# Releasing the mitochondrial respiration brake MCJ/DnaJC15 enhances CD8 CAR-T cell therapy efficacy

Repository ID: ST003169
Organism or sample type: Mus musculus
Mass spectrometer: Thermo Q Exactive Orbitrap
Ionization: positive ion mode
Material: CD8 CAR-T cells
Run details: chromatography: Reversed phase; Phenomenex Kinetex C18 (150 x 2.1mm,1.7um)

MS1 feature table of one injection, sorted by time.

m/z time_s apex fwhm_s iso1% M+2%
336.959 251 3.7e4 4 - -
217.998 251 1.9e5 14 - -
322.459 251 6.2e4 11 - -
246.936 251 4.7e4 18 - -
210.933 251 3.9e4 4 - -
441.189 251 3.5e4 4 - -
99.512 251 1.0e6 2 - -
169.977 251 2.6e5 19 - -
288.919 251 7.2e4 14 - -
131.967 251 4.3e4 18 - -
369.460 251 4.0e4 3 - -
81.045 251 4.5e4 2 - -
156.966 252 7.1e5 1 - -
155.974 252 4.0e4 20 - -
175.480 252 3.6e4 3 - -
130.008 252 5.6e5 4 - -
236.939 252 3.6e5 27 - -
115.964 252 3.4e5 3 - -
149.956 252 2.2e5 14 - -
94.546 252 1.4e5 9 - -
359.938 252 1.2e5 10 - -
254.949 252 1.0e5 25 - -
175.977 252 9.4e4 11 - -
91.009 252 5.1e4 2 - -
168.016 252 3.6e4 8 - -
112.520 252 1.3e5 3 - -
217.003 252 1.2e5 18 - -
172.993 252 7.7e4 14 - -
306.892 252 4.4e4 14 - -
112.976 252 4.1e4 5 - -
213.435 252 3.7e4 8 - -
301.474 252 5.9e5 25 - -
128.951 252 2.1e5 20 - -
169.998 252 1.7e5 17 - -
128.971 252 9.7e4 18 - -
408.787 252 3.9e4 5 - -
148.977 253 6.6e5 29 - -
117.935 253 1.4e5 17 - -
201.008 253 9.5e4 18 - -
189.008 253 5.9e4 14 - -
98.016 253 4.4e4 4 - -
143.034 253 3.8e4 4 - -
156.966 253 7.3e5 1 4 15
150.014 253 3.8e5 24 - -
119.029 253 7.4e4 2 - -
343.450 253 7.0e4 16 - -
208.944 253 6.5e4 24 - -
284.295 253 4.4e4 3 - -
301.889 253 4.1e4 2 - -
181.988 253 8.5e4 3 - -
138.480 253 5.6e4 11 - -
131.970 253 3.8e4 16 - -
99.014 254 7.7e5 5 - -
158.957 254 9.1e4 4 - -
103.051 254 5.1e4 3 - -
304.892 254 2.3e5 32 - -
159.958 254 5.1e4 19 - -
275.889 254 9.4e4 19 - -
97.969 254 4.9e4 13 - -
158.118 254 4.3e4 11 - -
259.154 254 4.0e4 10 - -
174.977 255 8.8e4 20 - -
210.933 255 3.7e4 9 - -
331.464 255 3.7e4 5 - -
156.966 255 6.5e5 18 - -
355.612 255 8.3e4 19 - -
158.963 255 1.8e5 3 - -
158.966 255 9.2e4 9 - -
68.993 255 4.9e5 3 - -
158.967 255 4.0e4 2 - -
214.004 256 4.4e4 22 - -
274.901 256 3.8e4 22 - -
156.991 256 2.4e5 2 - -
91.028 256 2.2e5 13 - -
181.988 256 6.9e4 3 - -
100.112 256 3.9e4 22 - -
94.045 257 1.1e6 5 - -
82.537 257 9.4e5 2 - -
99.014 257 8.2e5 5 - -
190.993 257 1.1e5 27 - -
301.888 257 3.6e4 4 - -
296.860 257 3.7e4 11 - -
104.542 257 3.6e4 6 - -
99.513 257 1.1e6 1 - -
115.964 257 3.2e5 2 - -
348.947 257 9.7e4 26 - -
74.033 257 4.3e4 11 - -
90.507 258 7.0e5 3 - -
184.986 258 3.4e5 3 - -
181.988 258 7.1e4 14 - -
276.897 258 1.9e5 37 - -
119.029 259 6.5e4 6 - -
261.491 259 5.2e4 18 - -
98.016 259 3.8e4 2 - -
68.993 259 5.5e5 2 - -
115.964 259 2.9e5 4 - -
67.996 259 4.4e4 5 - -
170.961 259 3.5e4 7 - -
184.986 260 3.4e5 5 - -
280.961 260 7.8e4 6 - -
111.023 260 5.2e4 4 - -
192.922 260 4.1e4 3 - -
104.071 260 3.9e4 11 - -
361.616 260 3.6e4 2 - -
131.974 260 5.4e5 7 - -
94.547 260 8.1e4 7 - -
72.937 260 3.6e4 4 - -
111.024 260 4.2e4 2 - -
237.221 260 4.1e4 11 - -
150.014 260 5.0e5 6 - -
119.029 260 6.9e4 1 - -
98.016 260 4.0e4 4 - -
68.993 261 5.3e5 2 - -
90.507 261 5.8e5 1 - -
334.470 261 5.6e4 6 - -
306.892 261 3.6e4 5 - -
107.020 261 7.8e4 12 - -
99.014 261 7.9e5 1 - -
357.952 261 8.0e4 24 - -
181.996 261 4.0e4 15 - -
225.912 261 3.6e4 6 - -
112.018 262 9.4e5 5 - -
119.029 262 7.3e4 1 - -
98.016 262 4.2e4 3 - -
346.933 262 3.7e4 4 - -
99.512 262 1.1e6 2 - -
201.991 262 6.4e4 18 - -
294.863 262 9.2e4 20 - -
156.991 263 1.8e5 14 - -
302.896 263 3.7e4 29 - -
115.964 263 2.4e5 2 - -
351.436 263 8.3e4 6 - -
172.995 263 6.3e4 2 - -
119.029 264 7.3e4 5 - -
78.999 264 3.9e4 6 - -
83.086 264 3.8e4 5 - -
82.537 264 9.6e5 9 - -
77.999 264 4.7e5 3 - -
184.986 264 3.4e5 2 - -
204.089 264 3.8e4 17 - -
105.520 264 6.9e4 20 - -
91.028 265 1.9e5 7 - -
157.013 265 3.5e4 18 - -
98.015 265 4.5e4 8 - -
345.964 265 3.6e4 4 - -
150.014 266 6.0e5 5 - -
109.023 266 5.9e5 9 - -
99.512 266 1.1e6 2 - -
204.089 266 4.0e4 16 - -
99.014 266 8.9e5 9 - -
143.040 266 6.7e5 31 - -
115.964 266 2.2e5 2 - -
163.046 266 8.3e4 27 - -
112.520 266 6.6e4 5 - -
172.996 267 6.6e4 11 - -
125.964 267 3.7e4 6 - -
98.510 267 1.3e5 9 - -
248.931 267 5.8e4 14 - -
331.598 267 5.8e4 3 - -
90.028 267 4.4e4 7 - -
158.957 267 6.3e4 6 - -
305.900 267 3.6e4 6 - -
115.964 268 2.2e5 4 - -
185.081 268 3.7e4 7 - -
330.985 268 3.7e4 6 - -
82.537 268 9.5e5 5 - -
119.528 268 8.8e4 1 - -
275.489 268 3.7e4 3 - -
90.507 269 6.1e5 3 - -
185.117 269 4.1e4 2 - -
91.028 269 1.9e5 14 - -
77.999 269 5.5e5 4 - -
184.986 269 3.1e5 10 - -
99.014 270 7.9e5 5 - -
150.014 270 7.0e5 4 - -
158.966 270 7.3e4 10 - -
143.040 270 6.5e5 2 - -
68.993 270 5.9e5 11 - -
100.510 270 4.8e5 5 - -
90.507 270 5.3e5 2 - -
158.118 270 3.5e4 22 - -
119.029 271 7.1e4 1 - -
125.986 271 6.0e5 3 - -
138.480 271 5.0e4 13 - -
329.930 271 4.0e4 8 - -
158.006 272 3.9e4 2 - -
119.029 272 5.3e4 2 - -
158.957 272 4.9e4 4 - -
71.029 272 4.8e4 10 - -
143.040 273 6.4e5 3 - -
90.028 273 3.7e4 4 - -
330.985 274 4.4e4 3 - -
307.511 274 3.6e4 5 - -
90.507 274 5.9e5 4 - -
119.029 274 5.6e4 2 - -
99.014 274 8.2e5 5 - -
200.991 274 4.2e4 1 - -
125.986 274 6.0e5 9 - -
68.993 275 4.9e5 4 - -
98.016 275 5.4e4 10 - -
